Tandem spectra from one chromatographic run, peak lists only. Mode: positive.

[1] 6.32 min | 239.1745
MAJOR (33-100%): 109.1047,153.0944,165.0930. MODERATE (8-33%): 69.0738,81.0745,83.0182,93.0761,95.0896,107.0884,119.0881,123.0851,123.1196,125.1001,137.1002,139.0790,147.0841,147.1216,221.1566.

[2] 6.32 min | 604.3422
MAJOR (33-100%): 214.0507,413.2681. MODERATE (8-33%): 414.2740. MINOR (0-8%): 146.0629,174.0590,192.0673,193.0691,215.0551,266.0337,295.1218,335.2196,355.2602,356.2651,357.2656,415.2770,431.2751,451.1507,601.4037.

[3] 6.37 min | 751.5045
MAJOR (33-100%): 679.4587. MODERATE (8-33%): 131.0735,359.1749,680.4654,681.4684.

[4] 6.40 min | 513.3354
MAJOR (33-100%): 511.3044. MODERATE (8-33%): 413.2329,493.2961,494.2957. MINOR (0-8%): 89.0644,121.1042,133.1039,151.0797,173.1263,184.0804,329.1779,359.1704,414.2350,431.2902,495.3025,510.2583,510.2980.

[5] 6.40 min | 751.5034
MAJOR (33-100%): 679.4590,680.4639. MODERATE (8-33%): 131.0728,202.1371,277.2251,279.2330,411.2103,681.4746,749.4425.

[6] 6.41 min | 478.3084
MAJOR (33-100%): 337.2765. MODERATE (8-33%): 95.0889,306.2825,307.2850,338.2788. MINOR (0-8%): 81.0752,97.1071,98.9869,109.1058,123.1198,137.1361,155.0116,165.0947,173.0249,175.1499,184.0756,216.0667,263.2404.

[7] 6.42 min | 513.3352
MAJOR (33-100%): 511.3032. MODERATE (8-33%): 165.0950,493.2933. MINOR (0-8%): 126.0239,151.0777,329.1737,473.1962,496.3724.

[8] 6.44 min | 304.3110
MAJOR (33-100%): 91.0590,212.2405. MODERATE (8-33%): 213.2442. MINOR (0-8%): 65.0435,92.0630,214.2498,254.2906,284.2919.

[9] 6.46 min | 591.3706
MAJOR (33-100%): 222.1306,335.2137,363.2094. MODERATE (8-33%): 188.1477,223.1337,229.1572,336.2178,364.2112. MINOR (0-8%): 104.1104,116.0754,130.0686,189.1495,337.2198,476.2915,477.2965,589.3663,589.8251,591.3660.

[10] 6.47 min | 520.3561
MAJOR (33-100%): 184.0765. MODERATE (8-33%): 104.1110. MINOR (0-8%): 86.1010,105.1145,125.0034,185.0798,258.1129,337.2757,502.3304,503.3329.

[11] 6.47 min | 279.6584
MAJOR (33-100%): 104.1111,125.0042,184.0764. MODERATE (8-33%): 86.1003,112.9948,118.9250,131.0054,136.9341,149.0164,154.9454,162.9503,172.9568,180.9607,190.9664,198.9706,210.9702,216.9810,228.9792.

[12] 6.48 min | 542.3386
MAJOR (33-100%): 104.1109,184.0767,483.2494. MODERATE (8-33%): 146.9847,337.2756,484.2533. MINOR (0-8%): 86.1002,95.0908,125.0029,166.0920,185.0802,240.1028,337.2060,338.2799,473.1963,485.2538,502.3318,539.3123.

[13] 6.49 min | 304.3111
MAJOR (33-100%): 91.0587,212.2401. MODERATE (8-33%): 213.2447. MINOR (0-8%): 92.0621,107.0888.

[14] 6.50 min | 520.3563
MAJOR (33-100%): 184.0767. MODERATE (8-33%): 104.1112. MINOR (0-8%): 86.1009,105.1144,125.0039,185.0799,258.1130,337.2754,502.3309,503.3356.

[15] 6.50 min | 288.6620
MAJOR (33-100%): 233.0841. MODERATE (8-33%): 214.9421,234.0887,256.0069. MINOR (0-8%): 67.0595,104.1095,125.0016,184.0741,237.9948.

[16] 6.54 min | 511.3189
MAJOR (33-100%): 184.0772,493.2922,509.2918. MODERATE (8-33%): 95.0879,104.1121,125.0025,133.1049,185.0812,369.2026,494.2950,495.3144,496.3396,508.3365.

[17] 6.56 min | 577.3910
MAJOR (33-100%): 141.0218,383.3332,384.3363. MODERATE (8-33%): 97.0697,109.0688,159.0331,257.1923,271.2067,365.3235,401.3423,402.3466. MINOR (0-8%): 95.0906,147.1210,203.1461,217.1605,239.1830,253.1962,258.1949.

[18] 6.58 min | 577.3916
MAJOR (33-100%): 141.0223,383.3335. MODERATE (8-33%): 97.0688,109.0694,159.0295,203.1460,257.1909,271.2056,365.3231,384.3371,401.3408,402.3482. MINOR (0-8%): 145.1040,159.1204,161.1357,185.1360,217.1626,253.1981.

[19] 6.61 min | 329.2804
MAJOR (33-100%): 81.0754,95.0904,109.1056,121.1051,135.1203,261.2232,279.2342. MODERATE (8-33%): 79.0595,93.0745,107.0895,119.0901,123.1206,131.0889,133.1054,145.1039,147.1213,149.1373,161.1366.

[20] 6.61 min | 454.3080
MAJOR (33-100%): 313.2767. MODERATE (8-33%): 282.2815,314.2800. MINOR (0-8%): 81.0738,98.9888,109.1041,123.1213,135.1199,147.1236,155.0143,161.1359,165.0954,173.1319,187.1524,239.2393,257.2529,283.2846,437.3405.

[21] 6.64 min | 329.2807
MAJOR (33-100%): 81.0746,95.0894,107.0894,109.1049,121.1047,135.1204. MODERATE (8-33%): 93.0744,105.0735,119.0887,123.1206,133.1044,147.1209,149.1372,155.1092,161.1366,173.1224,261.2231,279.2341.

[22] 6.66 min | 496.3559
MAJOR (33-100%): 184.0764. MODERATE (8-33%): 104.1110. MINOR (0-8%): 86.1008,105.1145,125.0038,185.0797,258.1122,313.2763,478.3313,479.3344.

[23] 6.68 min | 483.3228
MAJOR (33-100%): 308.2947,309.3003,313.2735,481.2893,481.3300. MODERATE (8-33%): 109.1048,121.1065,155.0168,184.0749,249.0423,333.2459,339.2925.

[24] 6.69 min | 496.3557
MAJOR (33-100%): 184.0766. MODERATE (8-33%): 104.1111. MINOR (0-8%): 86.1011,105.1141,125.0038,185.0797,258.1132,313.2762,314.2792,478.3312,479.3328.

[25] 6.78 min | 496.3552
MAJOR (33-100%): 184.0768. MODERATE (8-33%): 104.1114. MINOR (0-8%): 86.1016,95.0895,125.0030,147.1210,155.0149,165.0934,185.0792,205.1272,258.1157,309.2622,313.2758,337.2539,411.2504,427.2825,477.3022,478.3293.

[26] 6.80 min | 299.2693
MAJOR (33-100%): 81.0746,83.0906,93.0741,95.0899,97.1054,107.0900,109.1053,121.1045,133.1052,135.1206,147.1202,161.1362. MODERATE (8-33%): 69.0742,105.0728,119.0897,123.1208,149.1367,163.1530.

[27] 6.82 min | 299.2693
MAJOR (33-100%): 81.0749,83.0907,93.0744,95.0899,97.1052,107.0901,109.1055,121.1047,133.1051,135.1202,147.1204. MODERATE (8-33%): 69.0752,91.0585,105.0748,119.0892,149.1368,161.1355,175.1515.

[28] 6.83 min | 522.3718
MAJOR (33-100%): 184.0768. MODERATE (8-33%): 104.1112. MINOR (0-8%): 86.1012,105.1141,125.0038,185.0797,258.1124,339.2915,340.2947,504.3470,505.3506.

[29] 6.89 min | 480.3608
MAJOR (33-100%): 165.0945. MODERATE (8-33%): 95.0901,104.1109,109.1057,125.0035,137.1360,149.0990,166.0985,177.0950,184.0765,191.1097,203.1105,205.1242,231.1406,425.3439. MINOR (0-8%): 123.1201,219.1411,356.1506.

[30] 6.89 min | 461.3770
MAJOR (33-100%): 165.0947. MODERATE (8-33%): 95.0901,135.1203,149.0984,151.0779,161.1359,165.0560,177.0934,191.1081,205.1280,217.1234,231.1422. MINOR (0-8%): 107.0883,189.0953,203.1098,292.3021,425.3440,459.3381.

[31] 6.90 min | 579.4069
MAJOR (33-100%): 141.0219,367.3384,385.3484. MODERATE (8-33%): 109.1051,147.1200,159.0327,161.1357,187.1506,201.1670,241.1981,255.2129,259.2097,283.2444,368.3414,386.3525. MINOR (0-8%): 135.1196,175.1511,179.1830.

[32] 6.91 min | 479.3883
MAJOR (33-100%): 165.0945. MODERATE (8-33%): 104.1110,137.1365,149.1006,166.0982,177.0945,184.0761,191.1112,203.1089,205.1258,217.1261,231.1405,425.3420. MINOR (0-8%): 95.0893,123.1215,175.1148,181.0276,219.1410.

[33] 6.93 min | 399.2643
MAJOR (33-100%): 98.9886,125.0038,143.0146,199.0765. MODERATE (8-33%): 83.0903,85.0333,101.0997,145.1040,147.1209,200.0785,299.1653. MINOR (0-8%): 119.0903,121.1047,201.1663,213.1656,243.1031,341.2711,379.3142.

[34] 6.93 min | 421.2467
MAJOR (33-100%): 146.9854,221.0576,321.1466. MODERATE (8-33%): 203.0489,322.1493. MINOR (0-8%): 85.0322,123.0488,141.0920,147.9893,151.0774,164.9938,222.0583,241.1833,247.0743,277.1212,323.1529,377.2058,419.1861.

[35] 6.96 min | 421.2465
MAJOR (33-100%): 146.9852,221.0571,321.1455. MODERATE (8-33%): 203.0484,322.1473,419.1901. MINOR (0-8%): 141.0922,159.1181,164.9949,165.0952,222.0587,241.1873.

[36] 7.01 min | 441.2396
MAJOR (33-100%): 165.0951. MODERATE (8-33%): 95.0896,119.0871,123.1222,137.1010,144.0843,147.1189,151.0789,159.1208,166.1013,175.1495,185.1364,189.0937,189.1337,191.1086,203.1083,205.1263,255.2133.

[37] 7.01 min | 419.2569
MAJOR (33-100%): 197.0835. MODERATE (8-33%): 95.0901,109.1042,123.1207,147.1214,154.0651,169.0886,181.0896,195.1024,198.0868,219.1040,231.1064,235.0990,321.1476. MINOR (0-8%): 107.0900,146.9864,217.0891,221.0826.

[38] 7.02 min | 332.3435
MAJOR (33-100%): 91.0589,240.2704. MODERATE (8-33%): 241.2749. MINOR (0-8%): 92.0623,119.0892.

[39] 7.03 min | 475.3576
MAJOR (33-100%): 165.0947. MODERATE (8-33%): 166.0967,189.0938,203.1120,205.1271,231.1398. MINOR (0-8%): 93.0766,107.0882,109.1044,119.0894,133.1024,147.1201,163.1147,177.0936,185.1344,189.1312,191.1093,217.1251.

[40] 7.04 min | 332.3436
MAJOR (33-100%): 91.0585,240.2710. MODERATE (8-33%): 241.2746. MINOR (0-8%): 83.0896,92.0613,133.1050,296.0815.

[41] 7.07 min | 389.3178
MAJOR (33-100%): 121.1055,133.1049,135.1204,147.1209,149.1355,161.1357,215.1827,371.2967. MODERATE (8-33%): 95.0904,107.0893,109.1050,119.0895,163.1524,175.1510,201.1671,261.1897,321.2587,372.3002.

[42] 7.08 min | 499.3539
MAJOR (33-100%): 497.3244. MODERATE (8-33%): 433.2604,451.2734,496.3109. MINOR (0-8%): 85.1069,89.0639,131.0749,155.1821,184.0766,372.2960,415.2463,429.2978,434.2627,452.2837,460.3051,496.8127.

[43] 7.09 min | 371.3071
MAJOR (33-100%): 81.0754,105.0747,107.0894,109.1051,119.0888,121.1054,133.1053,135.1199,147.1204,149.1358,159.1209,161.1362,163.1514,175.1507,187.1504,201.1664,215.1823,261.1872.

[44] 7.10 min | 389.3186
MAJOR (33-100%): 121.1054,133.1048,135.1202,147.1207,149.1367,161.1354,163.1516,215.1830,371.2964. MODERATE (8-33%): 93.0750,95.0903,107.0906,119.0895,159.1221,175.1523,201.1682,261.1876,321.2608.

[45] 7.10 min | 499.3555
MAJOR (33-100%): 497.3242. MODERATE (8-33%): 433.2639,451.2724,496.3170,496.8139. MINOR (0-8%): 175.1352,184.0752,415.2523,452.2760,460.2884,460.8165.

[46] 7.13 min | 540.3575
MAJOR (33-100%): 132.1068,175.1365,419.2271,504.8408,511.3369.

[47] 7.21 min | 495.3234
MAJOR (33-100%): 155.0148. MODERATE (8-33%): 98.9890,137.0024,173.0258,184.0743,229.0509,281.0771,493.2890. MINOR (0-8%): 156.0182.

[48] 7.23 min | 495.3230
MAJOR (33-100%): 155.0136. MODERATE (8-33%): 98.9888,104.1143,184.0809,211.0418,281.0807,467.3122,479.3509,493.2988.

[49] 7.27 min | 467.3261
MAJOR (33-100%): 317.2469. MODERATE (8-33%): 318.2527,465.2981. MINOR (0-8%): 151.0817,194.1329,205.1233,207.1035,295.1732,464.3022.

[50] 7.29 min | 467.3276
MAJOR (33-100%): 317.2478. MODERATE (8-33%): 194.1308,318.2493,465.3009. MINOR (0-8%): 126.0693,151.0786,176.1214,295.1701,317.1874,319.2508,381.2410.

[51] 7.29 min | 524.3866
MAJOR (33-100%): 184.0773. MODERATE (8-33%): 104.1115,185.0816. MINOR (0-8%): 86.1011,95.0908,105.1148,125.0034,131.0737,258.1114,341.3080,342.3106,467.3185,489.3205,504.3492,506.3629,507.3691,522.3533.

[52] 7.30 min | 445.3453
MAJOR (33-100%): 151.0792. MODERATE (8-33%): 152.0829,191.1102,205.1243. MINOR (0-8%): 109.1049,121.1033,123.0835,133.1062,135.1215,149.1339,153.1319,165.0948,177.0944,189.0934,197.0842,203.1094,217.1217,231.1405.

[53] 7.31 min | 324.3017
MAJOR (33-100%): 81.0754,95.0899,109.1053,186.2255,306.2822. MODERATE (8-33%): 62.0659,67.0600,79.0591,91.0589,93.0750,105.0748,107.0903,119.0893,121.1048,123.1215,133.1053,263.2397,307.2679.

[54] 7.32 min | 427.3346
MAJOR (33-100%): 151.0795. MODERATE (8-33%): 133.1056,135.1210,149.1373,152.0829,165.0949,191.1095,205.1282. MINOR (0-8%): 81.0741,109.1053,121.1070,123.1188,153.0582,177.0927,203.1122,313.2774,339.2199,357.2394.

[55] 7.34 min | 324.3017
MAJOR (33-100%): 95.0903,186.2252. MODERATE (8-33%): 67.0589,79.0597,81.0748,93.0746,107.0892,109.1057,121.1046,123.1206,133.1050,184.2101,306.2815,307.2666. MINOR (0-8%): 91.0590,105.0739,119.0894,147.1211.

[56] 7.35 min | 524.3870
MAJOR (33-100%): 184.0767. MODERATE (8-33%): 104.1112. MINOR (0-8%): 86.1023,117.0961,125.0044,175.1339,185.0816,258.1130,341.3092,489.3261,489.8243,506.3618,507.3610.

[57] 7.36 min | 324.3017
MAJOR (33-100%): 186.2249. MODERATE (8-33%): 81.0750,95.0905,184.2093,306.2814. MINOR (0-8%): 62.0668,67.0598,83.0917,93.0739,105.0730,107.0903,109.1052,119.0894,121.1045,135.1191,147.1215,187.2280,307.2650.

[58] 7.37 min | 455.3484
MAJOR (33-100%): 115.0401. MODERATE (8-33%): 133.1059,157.1075,161.1356,165.0916,205.1247.

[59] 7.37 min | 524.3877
MAJOR (33-100%): 184.0774. MODERATE (8-33%): 104.1105,185.0797,341.3082. MINOR (0-8%): 86.1009,97.0702,125.0013,258.1120,489.3307,506.3618.

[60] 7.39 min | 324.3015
MAJOR (33-100%): 186.2254. MODERATE (8-33%): 81.0747,95.0899,184.2088,306.2818. MINOR (0-8%): 62.0662,67.0602,69.0754,91.0591,93.0743,107.0882,109.1049,121.1060,123.1193,133.1049,147.1199,187.2274,307.2619.

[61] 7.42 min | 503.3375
MAJOR (33-100%): 501.3549. MODERATE (8-33%): 467.3055. MINOR (0-8%): 467.8069,500.3477.

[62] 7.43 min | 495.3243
MAJOR (33-100%): 131.0748,184.0790,492.2804,493.2908.

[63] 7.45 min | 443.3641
MAJOR (33-100%): 165.0943,203.1819. MODERATE (8-33%): 95.0894,107.0902,121.1034,133.1049,135.1210,147.1208,149.1354,151.0778,161.1363,163.1509,175.1516,187.1506,189.1652,201.1659,215.1821,229.1985.

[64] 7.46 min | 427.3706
MAJOR (33-100%): 165.0940. MODERATE (8-33%): 166.0974. MINOR (0-8%): 83.0900,95.0904,109.1041,123.1198,133.1028,135.1223,137.0995,147.1210,151.0775,161.1358,163.0775,175.1519,177.0933,179.1120,205.1227,311.2993.

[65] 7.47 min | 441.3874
MAJOR (33-100%): 95.0898,109.1061,121.1052,133.1049,135.1202,147.1199,149.1364,159.1197,161.1364,163.1524,175.1516,177.1669,189.1672,201.1676,203.1833,215.1821,229.1977,423.3653.

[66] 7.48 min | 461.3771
MAJOR (33-100%): 165.0943. MODERATE (8-33%): 149.1016,166.0977,205.1259. MINOR (0-8%): 93.0746,121.1072,123.1214,137.1366,151.0802,163.1129,177.0945,189.0932,268.2641.

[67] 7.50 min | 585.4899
MAJOR (33-100%): 279.2344. MODERATE (8-33%): 95.0903,123.1209,137.1359,235.2093,253.2209,261.2239,280.2379,297.2443,567.4620,583.3574. MINOR (0-8%): 109.1052,147.1198,161.1370,217.2003,243.2123,262.2283,583.8626.

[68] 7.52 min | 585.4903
MAJOR (33-100%): 279.2349. MODERATE (8-33%): 81.0749,95.0895,109.1049,121.1054,123.1206,177.1313,253.2186,261.2240,280.2375,297.2444,583.3569,583.8623. MINOR (0-8%): 135.1211,147.1208,161.1355,165.1289,217.1991.

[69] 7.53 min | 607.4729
MAJOR (33-100%): 165.0943,337.2389. MODERATE (8-33%): 177.1309,207.1044,293.2126,338.2406,605.3718,605.8733. MINOR (0-8%): 109.1036,166.0975,277.2240,604.3755.

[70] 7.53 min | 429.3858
MAJOR (33-100%): 165.0953. MODERATE (8-33%): 135.1214,163.0786,166.0978. MINOR (0-8%): 85.0345,109.1042,119.0876,137.0649,147.1204,149.1385,163.1525,175.1508,205.1269,257.2328,427.3656.

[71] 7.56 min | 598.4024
MAJOR (33-100%): 117.0954,175.1378,337.2516,457.3250,462.2709,463.2710,562.8707,569.3719,595.2864,596.2953. MODERATE (8-33%): 209.1020,279.2435,419.2245,562.3712.

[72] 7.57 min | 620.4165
MAJOR (33-100%): 477.9895,540.0067. MODERATE (8-33%): 87.0492,117.0945,165.0954,175.1346,331.9507,393.9704,413.9826,415.9748,455.9830,475.9907,558.0145,591.3885. MINOR (0-8%): 103.0441,108.0896,204.9779,541.0152.

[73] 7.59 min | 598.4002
MAJOR (33-100%): 108.0909,117.0942,462.2701. MODERATE (8-33%): 103.0415,115.0804,157.1057,175.1370,255.1568,337.2592,419.2219,569.3821,569.8781.

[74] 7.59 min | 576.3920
MAJOR (33-100%): 87.0463,99.0850,117.0952,157.1242,175.1368,265.0501,433.2331,547.3611. MODERATE (8-33%): 103.0441,573.3817.

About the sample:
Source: Mus musculus
Acquired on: impact
Study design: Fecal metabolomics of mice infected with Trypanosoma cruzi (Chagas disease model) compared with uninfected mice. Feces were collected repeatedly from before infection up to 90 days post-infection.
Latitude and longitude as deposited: 32.84 N, 117.26 W
Health: Chagas disease (infected)
Material: feces
Time: day 3 post-infection
Treatment: Trypanosoma cruzi infection (CL+Luc)
Infection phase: post
Method: LC-MS C18 positive ESI, maXis Impact
Extract: 50% methanol
